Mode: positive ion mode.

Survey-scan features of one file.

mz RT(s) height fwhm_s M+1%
124.956 7 1.1e1 7 -
110.976 8 9.1e0 9 -
300.861 10 1.2e1 7 -
116.953 10 1.0e1 6 -
303.860 11 8.1e0 9 -
155.969 11 7.1e0 7 -
259.854 12 7.5e0 7 -
128.032 12 6.1e0 7 -
183.965 12 4.1e0 7 -
306.884 13 1.2e1 11 -
257.856 13 5.1e0 10 -
119.962 14 6.8e0 5 -
283.859 14 6.1e0 8 -
377.843 14 5.1e0 9 -
103.962 15 1.2e1 8 -
386.832 15 6.1e0 9 -
103.965 16 1.6e1 6 -
138.976 17 1.9e1 14 -
146.959 17 1.5e1 13 -
281.053 18 1.6e1 23 -
159.967 19 9.4e0 12 -
391.288 19 7.1e0 8 -
444.755 19 7.0e0 10 -
135.974 19 6.1e0 6 -
188.975 20 8.1e0 14 -
116.953 21 1.3e1 12 -
380.837 21 8.1e0 10 -
443.758 22 1.0e1 4 -
291.831 22 8.1e0 15 -
138.980 23 1.9e1 11 -
108.963 23 1.2e1 19 -
298.088 23 7.3e0 10 -
183.968 23 5.3e0 8 -
128.951 24 1.5e1 10 -
100.014 24 7.9e0 12 -
155.970 24 7.1e0 11 -
110.978 25 1.0e1 10 -
382.832 27 9.9e0 6 -
403.798 27 4.1e0 9 -
161.970 28 1.5e1 21 -
103.962 28 1.3e1 13 -
101.010 28 5.1e0 6 -
146.992 29 4.1e0 10 -
144.963 31 1.9e1 9 -
187.979 31 1.5e1 17 -
155.007 31 6.0e0 16 -
137.964 33 1.9e1 11 -
300.861 33 1.4e1 8 -
391.283 33 7.1e0 7 -
188.982 35 1.4e1 9 -
101.506 36 8.1e0 7 -
223.064 37 1.3e1 5 -
112.961 37 4.1e0 8 -
102.966 38 1.1e1 9 -
100.016 38 7.1e0 7 -
156.973 38 7.1e0 7 -
116.978 38 3.0e0 6 -
179.069 39 7.1e0 7 -
102.056 60 1.2e1 8 -
499.009 61 1.5e1 9 -
157.015 63 1.1e1 5 -
452.989 63 9.1e0 10 -
326.991 65 1.6e1 11 -
140.957 65 1.2e1 5 -
117.957 65 9.6e0 11 -
167.520 66 6.1e0 10 -
263.088 67 1.9e1 9 -
339.009 67 7.5e0 7 -
398.063 67 7.1e0 9 -
126.971 69 9.1e0 18 -
101.069 69 6.8e0 7 -
185.987 70 1.2e1 10 -
128.951 70 1.1e1 8 -
197.071 70 9.1e0 8 -
447.051 70 7.1e0 15 -
110.979 71 6.1e0 6 -
114.958 72 1.3e1 16 -
147.951 72 9.7e0 8 -
117.071 72 8.1e0 6 -
495.971 73 1.7e1 9 -
142.994 74 1.5e1 14 -
145.048 74 1.0e1 12 -
157.013 74 1.0e1 17 -
189.037 74 8.1e0 10 -
172.980 74 7.1e0 9 -
407.118 75 1.8e1 5 -
110.010 75 1.1e1 28 -
343.001 78 1.2e1 6 -
102.057 78 9.1e0 7 -
160.953 80 1.6e1 12 -
157.008 82 9.1e0 10 -
176.114 82 8.1e0 16 -
182.964 84 1.7e1 22 -
154.968 84 1.6e1 13 -
140.952 84 1.1e1 14 -
160.956 87 1.0e1 6 -
281.045 88 1.6e1 7 -
463.976 90 2.0e1 8 -
342.128 90 9.3e0 9 -
223.069 91 1.4e1 18 -
